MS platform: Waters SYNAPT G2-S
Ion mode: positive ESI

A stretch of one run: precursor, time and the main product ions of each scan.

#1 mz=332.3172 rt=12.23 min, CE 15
91.0564, 16.33
240.2621, 39.89
241.2645, 6.05
280.8649, 1.46
332.3174, 100.00

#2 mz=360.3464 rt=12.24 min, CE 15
58.0677, 1.34
81.0369, 1.34
91.0574, 14.99
92.0581, 2.60
112.0779, 2.25
134.0922, 1.70
200.8488, 3.04
206.1605, 1.50
227.1360, 2.05
268.2911, 30.03
269.2889, 1.92
269.2973, 4.15
276.1937, 1.46
360.3464, 100.00

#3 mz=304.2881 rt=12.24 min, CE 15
70.0690, 7.52
91.0580, 22.39
105.0737, 3.07
118.0550, 3.67
174.0408, 4.95
200.9005, 5.14
201.1257, 6.88
212.2263, 7.14
212.2335, 45.95
213.2339, 10.80
220.2005, 5.96
247.9138, 3.58
289.2002, 3.12
304.2881, 100.00

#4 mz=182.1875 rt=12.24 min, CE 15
81.9583, 15.54
120.0791, 17.61
121.0322, 35.23
141.0707, 21.75
182.1838, 44.02
182.1903, 100.00

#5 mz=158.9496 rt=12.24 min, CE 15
95.2311, 39.53
114.0937, 33.33
120.5876, 100.00
146.0256, 32.10

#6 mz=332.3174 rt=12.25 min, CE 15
91.0565, 17.08
92.0601, 2.84
231.1496, 1.79
240.2619, 57.18
241.2652, 7.47
332.3171, 100.00

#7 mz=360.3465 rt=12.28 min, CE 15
91.0565, 24.01
92.0602, 4.20
108.1086, 2.07
131.0713, 3.13
186.1098, 2.19
225.1850, 5.76
227.1930, 2.57
231.8818, 2.32
265.7032, 2.13
268.2912, 51.46
269.2913, 8.15
300.9910, 2.44
329.9464, 2.13
360.3465, 100.00

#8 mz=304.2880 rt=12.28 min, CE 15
56.0520, 4.18
58.0675, 4.51
72.0832, 3.85
91.0571, 32.91
132.0803, 4.07
192.9538, 7.38
212.2326, 100.00
212.2547, 6.82
213.2364, 14.66
246.1420, 8.48
258.1449, 3.74
291.2342, 10.02
304.2851, 68.65
304.2913, 87.74

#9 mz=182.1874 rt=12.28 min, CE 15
106.0653, 27.12
108.0829, 54.25
121.0892, 83.06
122.0977, 37.28
137.1097, 100.00

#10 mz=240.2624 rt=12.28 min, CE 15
81.0731, 43.33
85.1021, 95.02
99.0449, 39.36
134.9925, 88.33
140.0835, 48.34
152.1075, 33.33
155.8560, 31.67
162.0540, 30.00
166.0329, 49.98
194.0398, 58.35
203.8954, 56.69
205.0446, 43.33
207.1012, 30.00
240.2634, 100.00

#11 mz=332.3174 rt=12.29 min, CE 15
91.0572, 22.05
240.2618, 39.87
241.2653, 9.20
332.3178, 100.00

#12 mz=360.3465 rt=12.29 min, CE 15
91.0568, 15.59
133.1010, 1.74
149.0749, 1.78
165.0893, 2.15
268.2915, 47.56
269.2916, 7.97
269.2987, 5.30
287.1612, 2.28
292.0090, 2.11
300.2262, 1.74
325.2384, 1.62
334.1107, 2.32
344.2129, 2.03
360.3474, 100.00

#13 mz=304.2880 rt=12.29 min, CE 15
65.0436, 4.82
91.0565, 49.02
92.0619, 8.39
131.0863, 14.67
176.0454, 4.60
198.9159, 5.69
212.2331, 90.19
212.7516, 4.93
213.2339, 9.75
227.1341, 5.04
229.0368, 5.47
241.1207, 5.69
259.1690, 5.47
304.2873, 100.00

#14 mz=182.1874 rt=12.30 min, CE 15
83.0867, 57.91
83.0905, 79.98
93.0484, 100.00
104.9485, 93.51
121.0019, 55.71
121.0785, 49.05
129.0445, 55.71
164.1179, 44.58
166.0762, 69.09

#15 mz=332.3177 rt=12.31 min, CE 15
91.0569, 26.39
240.2620, 53.03
241.2641, 8.36
242.2670, 1.98
332.3178, 100.00

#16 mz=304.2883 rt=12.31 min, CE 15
91.0575, 50.24
116.0620, 8.07
132.9767, 10.09
146.0833, 10.64
148.0891, 11.00
157.9448, 7.89
167.7932, 12.66
174.9057, 10.27
212.2337, 93.41
213.2314, 15.22
215.1237, 8.44
246.1418, 8.62
292.1329, 11.92
304.2869, 100.00

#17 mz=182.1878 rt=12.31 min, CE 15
100.9580, 32.20
106.0672, 100.00
122.0977, 37.28
123.0803, 27.12
165.0993, 32.20
182.1868, 68.07
182.1918, 65.87

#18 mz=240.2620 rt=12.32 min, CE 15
71.0884, 16.59
95.0876, 19.48
100.9374, 25.98
109.1039, 42.58
123.0875, 26.68
127.0403, 23.08
143.0740, 19.48
172.0835, 25.98
185.0874, 56.98
195.0669, 28.86
213.0705, 23.08
224.0747, 18.04
226.1161, 41.11
240.2603, 100.00

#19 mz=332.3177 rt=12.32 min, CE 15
91.0564, 17.43
240.2621, 50.73
241.2655, 8.20
332.3170, 100.00

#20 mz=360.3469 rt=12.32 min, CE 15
89.0592, 2.62
91.0568, 22.29
92.0585, 2.34
136.1143, 1.96
139.1281, 2.73
209.9387, 2.24
240.2268, 1.80
268.2909, 59.91
269.2919, 8.53
269.3027, 2.87
290.1089, 3.38
326.1870, 3.27
337.8402, 1.85
360.3481, 100.00

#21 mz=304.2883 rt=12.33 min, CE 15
91.0566, 17.53
92.8837, 6.61
124.1202, 2.46
150.0919, 2.63
186.1255, 3.98
198.9143, 2.31
210.0461, 4.78
212.2314, 40.48
213.2352, 11.07
219.1155, 2.23
229.9135, 2.23
258.1555, 2.39
269.7807, 2.39
304.2886, 100.00

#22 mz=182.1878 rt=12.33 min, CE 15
95.0496, 36.21
121.0658, 39.82
137.0350, 79.59
150.0370, 41.33
182.1898, 100.00

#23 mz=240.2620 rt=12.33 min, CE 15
137.0970, 16.21
146.0696, 13.93
151.0887, 19.82
166.0752, 22.97
179.1634, 15.77
182.1120, 8.56
190.0541, 12.61
207.0550, 22.07
240.2630, 100.00

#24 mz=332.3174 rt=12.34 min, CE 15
68.0373, 2.33
91.0571, 20.84
240.2614, 46.44
241.2644, 5.40
332.3170, 100.00

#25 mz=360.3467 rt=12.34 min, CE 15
91.0571, 23.19
98.0728, 6.43
209.1869, 3.21
210.0653, 3.09
210.0844, 2.14
268.2906, 55.86
268.7527, 2.39
269.2947, 20.67
270.2943, 2.77
272.2546, 2.58
298.8842, 3.28
320.1618, 3.09
357.2832, 2.71
360.3463, 100.00

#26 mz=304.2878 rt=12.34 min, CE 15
91.0568, 18.27
136.0121, 4.07
136.0724, 3.55
192.1152, 2.22
209.1307, 2.96
212.2338, 45.00
213.2371, 17.87
214.2357, 2.59
216.0702, 3.26
229.0511, 4.22
244.1948, 2.22
288.2195, 3.77
290.0348, 3.33
304.2885, 100.00

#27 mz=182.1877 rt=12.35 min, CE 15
78.9873, 54.79
100.1144, 45.24
124.0740, 61.91
165.1015, 38.09
166.0807, 71.44
182.1854, 100.00

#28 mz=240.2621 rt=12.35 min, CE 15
127.0527, 17.91
152.1104, 7.46
177.1354, 9.95
180.1106, 7.46
183.0968, 10.94
194.7970, 9.95
199.0463, 10.45
202.9657, 23.88
206.0582, 9.95
210.0699, 14.43
216.0012, 23.39
224.0028, 10.94
225.1065, 7.96
240.2598, 100.00

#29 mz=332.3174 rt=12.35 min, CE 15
91.0568, 18.76
240.2624, 63.28
241.2637, 5.84
332.3173, 100.00

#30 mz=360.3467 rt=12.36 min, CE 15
70.0699, 1.89
91.0571, 17.04
161.1088, 1.75
178.0740, 1.60
191.1347, 1.94
200.7747, 2.38
221.1595, 1.60
229.7873, 1.99
238.1132, 2.62
268.2905, 39.09
269.2946, 7.62
314.2418, 2.77
343.1396, 2.77
360.3463, 100.00

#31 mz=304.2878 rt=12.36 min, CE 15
59.0727, 4.46
91.0564, 37.45
130.0508, 5.85
173.1312, 4.27
177.9501, 3.25
212.2307, 42.07
216.1408, 3.53
243.2020, 3.53
244.9076, 4.64
246.9380, 5.20
248.1013, 3.62
286.2084, 6.13
292.7451, 6.03
304.2876, 100.00

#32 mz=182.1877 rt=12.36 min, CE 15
95.9469, 23.80
106.0672, 29.52
182.1862, 100.00

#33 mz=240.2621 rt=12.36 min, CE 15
83.0887, 6.50
120.1051, 17.09
122.9566, 10.44
126.9881, 6.63
154.1552, 8.02
159.0646, 6.27
167.0807, 9.77
169.0428, 7.32
177.0020, 14.99
208.0723, 8.02
211.0488, 14.29
226.9222, 7.32
227.0517, 9.75
240.2631, 100.00

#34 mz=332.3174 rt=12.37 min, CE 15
91.0563, 20.87
240.2616, 67.43
241.2641, 8.85
242.2653, 2.32
332.3181, 100.00

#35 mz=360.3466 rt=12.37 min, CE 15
65.0407, 1.29
91.0564, 22.05
107.0489, 1.74
108.8997, 2.89
119.0859, 1.39
163.8507, 1.64
215.9610, 2.02
219.9848, 1.85
224.1924, 1.43
226.2127, 1.64
268.2902, 36.04
269.2922, 2.51
323.8767, 1.88
360.3477, 100.00

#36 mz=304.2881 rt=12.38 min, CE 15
91.0573, 29.08
92.0581, 2.60
121.0422, 3.36
135.0566, 2.60
152.1432, 3.86
188.1012, 7.48
199.0800, 2.35
212.2332, 53.96
213.2339, 5.88
215.1780, 2.35
237.0318, 3.44
245.8643, 2.52
290.1811, 2.44
304.2891, 100.00

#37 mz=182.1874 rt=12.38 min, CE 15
76.8780, 12.52
80.9767, 19.08
83.0878, 9.54
93.0611, 20.20
95.0768, 10.61
123.0789, 19.08
136.0885, 16.70
137.0963, 23.85
139.0546, 8.35
144.0614, 11.33
168.0465, 40.21
168.0548, 14.90
182.1883, 100.00

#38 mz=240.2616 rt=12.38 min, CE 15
84.0837, 15.70
93.8755, 84.33
105.0730, 15.70
106.0754, 20.35
120.0898, 16.86
121.0399, 19.76
121.0448, 18.60
122.0809, 16.80
138.0912, 18.60
156.0989, 18.59
195.0368, 26.73
208.1199, 22.67
221.1320, 23.84
240.2623, 100.00

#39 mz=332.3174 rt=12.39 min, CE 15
91.0572, 15.44
240.2613, 42.75
241.2650, 8.09
332.3177, 100.00

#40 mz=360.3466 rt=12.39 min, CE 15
72.0826, 1.80
91.0567, 13.75
92.0585, 3.14
136.0901, 1.84
204.1350, 2.78
226.2156, 2.53
260.8987, 2.25
268.2911, 36.01
268.9461, 2.11
269.2932, 8.48
279.0358, 1.89
334.1533, 1.84
344.1765, 6.42
360.3457, 100.00

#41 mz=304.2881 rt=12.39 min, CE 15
91.0572, 39.72
121.0636, 8.61
130.0634, 7.84
163.1087, 3.75
164.0590, 4.19
164.9464, 5.41
179.1274, 4.08
212.2323, 55.37
213.2340, 18.03
213.2427, 3.16
236.0504, 6.29
244.9091, 3.64
293.1043, 3.20
304.2882, 100.00

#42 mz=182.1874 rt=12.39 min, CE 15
81.0358, 23.54
91.1187, 31.37
101.1174, 26.46
124.1128, 24.51
167.0850, 28.44
168.9802, 17.65
182.1892, 100.00

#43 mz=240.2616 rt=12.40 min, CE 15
95.0635, 17.18
95.0875, 7.70
105.0728, 17.60
122.0978, 11.16
143.0867, 15.45
148.9713, 8.15
164.9139, 15.03
165.0698, 20.61
182.0712, 22.33
184.0933, 19.31
201.9658, 9.44
214.0702, 17.60
216.0825, 6.44
240.2601, 100.00

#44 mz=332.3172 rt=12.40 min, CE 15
91.0569, 21.12
92.0601, 2.27
240.2617, 50.78
241.2654, 13.59
262.0969, 1.61
332.3171, 100.00

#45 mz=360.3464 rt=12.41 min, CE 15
58.0681, 1.47
91.0565, 17.03
92.0594, 2.08
116.0748, 1.96
158.1959, 3.35
191.2043, 2.08
230.2078, 2.33
268.2915, 43.31
269.2959, 7.77
304.2514, 2.98
307.1633, 2.08
308.3691, 1.67
343.1364, 1.92
360.3461, 100.00

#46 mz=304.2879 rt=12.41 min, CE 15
58.0680, 6.45
70.0674, 2.82
91.0574, 24.54
92.0599, 5.65
109.0653, 3.18
167.9279, 3.27
199.9094, 4.68
212.2309, 61.28
213.2335, 4.77
217.0704, 3.88
217.1900, 4.32
220.1404, 2.82
265.0429, 4.68
304.2879, 100.00

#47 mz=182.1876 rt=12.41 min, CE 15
62.9252, 19.41
97.0663, 15.19
98.9882, 18.57
100.1156, 11.40
102.0353, 100.00
124.9986, 14.34
128.0489, 34.18
129.0723, 7.59
165.1358, 10.97
166.0088, 27.86
182.1892, 40.09

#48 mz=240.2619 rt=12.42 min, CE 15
93.0484, 12.15
98.1057, 6.39
113.8618, 7.35
121.1626, 23.96
137.0685, 6.39
137.1732, 33.89
149.1095, 7.03
153.1098, 7.67
158.0927, 15.98
162.9843, 6.07
181.0865, 21.09
193.1671, 12.15
210.1864, 7.99
240.2610, 100.00

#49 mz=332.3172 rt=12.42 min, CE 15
91.0571, 14.93
92.0588, 1.30
240.2617, 36.99
241.2665, 7.50
241.2733, 1.47
332.3172, 100.00

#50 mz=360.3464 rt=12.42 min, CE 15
91.0567, 10.78
186.0884, 2.06
193.1186, 1.75
195.0867, 2.46
213.0965, 2.11
219.1164, 1.66
268.2915, 48.58
269.2928, 6.12
270.2939, 1.93
295.1883, 3.54
313.7344, 1.70
342.2023, 1.70
347.3750, 2.96
360.3476, 100.00

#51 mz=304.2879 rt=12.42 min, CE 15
91.0566, 18.20
92.0614, 4.07
106.0684, 3.26
133.0838, 2.98
142.0773, 3.71
148.0367, 3.16
157.0627, 6.24
158.0958, 4.07
159.0801, 4.89
212.2321, 63.28
213.2325, 10.40
252.9398, 2.80
288.9580, 4.25
304.2870, 100.00

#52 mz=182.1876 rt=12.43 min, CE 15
71.0620, 20.97
96.0699, 25.32
98.0984, 24.05
98.9760, 18.98
100.1113, 69.63
100.9585, 25.32
106.0680, 48.10
123.0995, 20.25
128.0610, 45.58
137.1094, 100.00
182.1894, 24.05

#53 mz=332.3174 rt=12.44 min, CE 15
91.0565, 20.24
92.0615, 1.44
106.0281, 1.44
108.0583, 6.86
240.2621, 42.29
241.2650, 7.67
332.3170, 100.00

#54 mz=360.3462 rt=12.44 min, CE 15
91.0571, 9.74
92.0602, 1.88
238.1795, 1.74
249.2840, 1.92
256.2173, 1.70
264.0848, 3.25
268.2909, 27.98
268.2993, 3.89
269.2737, 1.74
269.2957, 6.60
282.8647, 1.74
288.1157, 2.04
339.3613, 1.77
360.3449, 100.00

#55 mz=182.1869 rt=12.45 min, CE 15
95.0619, 64.31
103.0320, 26.78
104.1117, 25.00
122.0229, 73.19
124.9996, 100.00
129.0686, 28.56
140.0694, 64.31
149.0924, 76.81
165.0993, 57.13
167.1492, 39.28
182.1841, 28.56

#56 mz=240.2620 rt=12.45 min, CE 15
84.0831, 15.95
109.0650, 18.73
135.0809, 38.13
144.0561, 33.98
159.0921, 14.56
164.9757, 18.03
168.0481, 27.05
169.0829, 25.66
180.1695, 15.26
188.8516, 33.30
223.2101, 16.65
229.0873, 13.87
230.1501, 14.56
240.2596, 100.00

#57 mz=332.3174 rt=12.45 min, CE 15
91.0564, 21.11
92.0589, 1.48
240.2621, 48.58
241.2662, 6.34
332.3174, 100.00

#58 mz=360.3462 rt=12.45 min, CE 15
91.0572, 16.49
147.0564, 3.82
199.2250, 1.35
201.0982, 2.03
216.9263, 1.93
218.9129, 1.50
232.1348, 1.89
267.1323, 2.32
268.2913, 31.74
269.2932, 16.06
270.1426, 1.60
270.2324, 5.58
314.2297, 1.79
360.3474, 100.00

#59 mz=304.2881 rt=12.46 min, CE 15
58.0677, 2.76
91.0561, 20.51
92.0595, 12.43
121.0424, 6.81
143.1489, 3.35
197.1057, 3.06
212.2331, 50.83
213.2335, 4.73
214.1054, 7.59
214.1431, 4.54
245.1034, 5.03
290.8003, 3.25
291.1297, 6.21
304.2897, 100.00

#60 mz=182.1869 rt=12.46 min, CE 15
81.0731, 51.37
86.0998, 70.26
92.0528, 100.00
113.0784, 43.24
123.0927, 72.95
137.1079, 72.95
150.0345, 89.21
154.0839, 62.16
168.0441, 81.10
182.1863, 91.89

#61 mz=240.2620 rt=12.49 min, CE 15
68.0527, 9.19
84.0864, 16.83
105.0336, 6.09
119.0625, 6.38
120.0837, 5.10
129.0745, 5.87
143.0165, 6.63
167.0680, 4.08
200.1029, 5.61
211.0735, 19.13
223.1398, 5.10
240.2627, 100.00

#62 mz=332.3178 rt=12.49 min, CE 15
91.0571, 21.29
229.0685, 2.16
240.2621, 49.37
241.2655, 10.10
332.3174, 100.00

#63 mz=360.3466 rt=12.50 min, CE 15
91.0564, 20.24
102.9720, 7.90
119.0876, 2.37
184.0973, 2.20
238.8971, 1.73
268.2881, 18.31
268.2950, 13.50
269.2942, 5.66
287.0579, 2.45
303.9533, 1.73
323.9389, 2.28
344.1727, 1.82
345.1933, 2.03
360.3463, 100.00

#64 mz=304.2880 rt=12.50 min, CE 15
91.0571, 29.76
113.1168, 6.84
129.9986, 5.22
199.1341, 6.61
212.2312, 98.49
213.2261, 8.78
213.2352, 7.33
234.1056, 11.60
266.2595, 8.24
267.2731, 9.28
270.0709, 4.76
299.1693, 7.54
300.2745, 4.06
304.2884, 100.00

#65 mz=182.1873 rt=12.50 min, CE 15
93.0603, 13.05
100.1159, 20.00
108.0844, 79.15
110.0978, 61.72
122.0954, 15.65
140.9394, 13.05
152.0651, 100.00
154.0867, 47.83
155.0576, 15.39
168.0440, 28.69
168.0688, 13.92
182.1862, 56.54

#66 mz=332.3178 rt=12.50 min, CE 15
91.0572, 18.04
92.0609, 2.19
159.0651, 1.86
240.2615, 50.15
241.2650, 9.88
332.3174, 100.00

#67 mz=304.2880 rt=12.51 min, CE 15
58.0694, 3.32
91.0571, 56.84
102.0360, 3.21
131.9209, 4.55
190.0807, 3.21
212.2323, 73.49
213.2369, 11.19
227.8615, 6.02
233.0793, 5.48
255.2002, 7.22
279.0264, 5.48
285.9867, 4.41
287.2089, 8.42
304.2880, 100.00

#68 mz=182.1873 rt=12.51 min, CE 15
80.9768, 36.55
100.1121, 30.62
129.0471, 55.08
136.1104, 53.08
145.0426, 100.00
150.0344, 52.93
155.1148, 42.85
164.0635, 69.38
166.0593, 61.23
182.1881, 97.95

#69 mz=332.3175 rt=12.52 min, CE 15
91.0559, 14.47
92.0600, 1.93
240.2620, 44.38
241.2643, 9.06
242.2717, 1.46
332.3170, 100.00

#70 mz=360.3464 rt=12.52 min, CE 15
58.0664, 1.69
91.0562, 14.39
94.0673, 2.17
101.9429, 2.37
168.1366, 2.22
240.9815, 1.74
257.7333, 1.93
268.2912, 48.56
269.2924, 8.64
276.2253, 1.93
279.9681, 2.27
299.1359, 2.08
344.2189, 2.12
360.3467, 100.00

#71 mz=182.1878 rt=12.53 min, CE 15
82.0662, 100.00
106.0662, 67.24
109.0779, 39.36
119.0621, 44.19
129.0475, 42.63
137.1067, 68.85
165.0993, 59.03

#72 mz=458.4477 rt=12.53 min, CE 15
91.0573, 17.61
179.0926, 12.79
197.0917, 11.54
212.2357, 28.96
213.2331, 9.44
282.0676, 8.39
291.2595, 9.02
366.3941, 65.04
367.3948, 15.94
368.3996, 9.02
387.3193, 12.38
416.2815, 8.39
430.0347, 10.28
458.4483, 100.00

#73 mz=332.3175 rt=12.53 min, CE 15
91.0566, 18.09
92.0596, 2.36
240.2617, 56.20
241.2608, 3.11
241.2679, 5.97
332.3184, 100.00

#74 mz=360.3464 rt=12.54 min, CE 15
91.0567, 12.54
92.0606, 1.52
103.0981, 3.78
139.9688, 9.89
176.0693, 2.10
186.0751, 1.60
216.1341, 2.45
268.2916, 38.11
269.2936, 7.59
288.0045, 11.48
324.9546, 1.75
329.1614, 2.37
345.2089, 1.91
360.3472, 100.00

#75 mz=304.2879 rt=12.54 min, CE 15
91.0569, 19.35
113.0433, 2.71
115.0890, 6.83
117.0729, 2.62
135.1022, 2.90
140.1115, 3.65
212.2319, 35.79
213.0877, 3.18
213.2376, 5.43
214.0226, 4.40
216.1331, 3.56
224.1305, 5.05
229.9390, 2.43
304.2882, 100.00

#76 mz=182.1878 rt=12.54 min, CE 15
83.0609, 16.89
106.0672, 12.67
165.1040, 30.98
182.1894, 100.00

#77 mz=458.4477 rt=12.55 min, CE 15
212.2334, 16.96
221.1936, 8.78
288.1845, 7.78
316.1625, 8.78
324.9742, 7.18
328.2045, 12.16
346.8902, 9.57
366.3898, 46.92
366.4046, 13.31
367.0944, 10.77
367.3945, 7.68
367.4015, 15.80
440.1832, 7.98
458.4485, 100.00

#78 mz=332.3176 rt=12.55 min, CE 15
84.1038, 4.20
91.0569, 22.14
92.0613, 2.50
240.2622, 70.75
241.2639, 11.41
332.3174, 100.00

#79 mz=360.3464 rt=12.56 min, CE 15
91.0576, 14.05
149.0963, 3.34
186.1010, 3.51
227.0813, 4.01
234.1212, 6.13
268.2901, 62.99
268.9777, 2.67
269.2943, 7.04
269.3027, 2.60
270.3000, 4.23
308.9451, 2.34
324.1927, 3.68
342.8358, 2.62
360.3472, 100.00

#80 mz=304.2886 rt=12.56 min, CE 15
65.0436, 6.16
91.0577, 17.93
92.0613, 4.44
121.9964, 4.89
126.0307, 5.25
165.0662, 5.70
212.2295, 27.95
212.2349, 42.68
213.2379, 7.07
214.2373, 6.52
229.1675, 3.98
235.1479, 4.62
250.9600, 5.98
304.2892, 100.00

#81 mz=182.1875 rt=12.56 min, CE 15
62.0335, 100.00
86.0997, 15.03
96.0697, 18.31
104.1100, 8.92
106.0678, 7.98
127.0543, 14.07
165.1020, 15.03
168.0455, 25.83
182.1892, 17.37

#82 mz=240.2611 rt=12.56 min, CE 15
77.0425, 8.95
97.1027, 9.48
141.0658, 10.53
141.1085, 31.05
153.9766, 27.37
183.1545, 15.80
184.0880, 18.42
186.0656, 14.21
195.1176, 9.48
223.1101, 7.90
224.1204, 13.68
224.9478, 11.05
236.9787, 26.32
240.2601, 100.00

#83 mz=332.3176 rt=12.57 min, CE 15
91.0563, 18.03
92.0608, 1.83
240.2622, 47.36
241.2656, 7.63
332.3168, 100.00

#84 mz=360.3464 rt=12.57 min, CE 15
91.0564, 16.43
121.0429, 2.84
161.0720, 2.05
188.1083, 1.94
226.2095, 4.15
235.9743, 4.46
258.1163, 2.68
268.2915, 51.32
269.2886, 8.06
269.2969, 6.89
284.9213, 2.36
294.2472, 2.68
344.8335, 3.41
360.3479, 100.00

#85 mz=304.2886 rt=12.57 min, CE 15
66.0450, 5.81
91.0574, 36.62
108.0449, 5.97
123.8999, 8.01
139.0750, 14.45
150.0659, 5.18
192.1327, 6.60
203.0985, 10.69
212.2332, 92.87
213.2365, 10.06
214.2402, 8.96
258.1064, 13.05
285.1114, 6.76
304.2883, 100.00

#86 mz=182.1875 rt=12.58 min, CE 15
80.0533, 27.10
84.9508, 19.97
100.1124, 19.97
106.0384, 61.38
115.0542, 37.11
141.1006, 32.81
146.0965, 21.40
146.8086, 48.51
166.0305, 61.38
182.1891, 100.00

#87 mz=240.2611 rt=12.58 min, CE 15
100.1135, 39.38
101.0076, 44.17
132.0791, 45.34
135.0935, 40.58
140.0464, 27.44
152.0648, 66.85
170.1067, 17.90
174.0899, 72.80
175.0677, 23.86
185.1273, 40.58
192.9424, 26.25
199.0153, 26.25
210.1178, 17.90
240.2593, 100.00

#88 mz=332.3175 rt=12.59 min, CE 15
91.0567, 22.94
240.2617, 64.99
241.2644, 12.89
332.3177, 100.00

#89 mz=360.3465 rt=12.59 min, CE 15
70.0670, 2.35
91.0565, 17.90
149.1070, 2.46
207.0863, 2.22
210.1134, 2.71
230.2427, 2.61
241.7457, 2.17
268.2904, 37.01
268.9674, 2.22
269.2962, 7.53
278.8783, 2.56
298.3194, 2.26
354.7783, 3.74
360.3456, 100.00

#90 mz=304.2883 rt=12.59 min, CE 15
57.0373, 7.91
65.0408, 7.91
91.0561, 35.60
130.0639, 6.83
191.0526, 6.65
197.1234, 8.98
198.2145, 9.34
200.9067, 8.27
212.2309, 77.78
213.2365, 8.63
215.1133, 8.62
244.0855, 6.29
247.2073, 9.89
304.2885, 100.00

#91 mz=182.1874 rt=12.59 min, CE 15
68.0276, 60.74
83.0889, 17.76
95.0620, 26.83
112.9495, 21.78
122.9580, 40.23
137.1076, 31.71
138.1049, 31.71
140.0544, 26.83
147.0181, 19.51
150.0111, 29.27
182.1862, 100.00
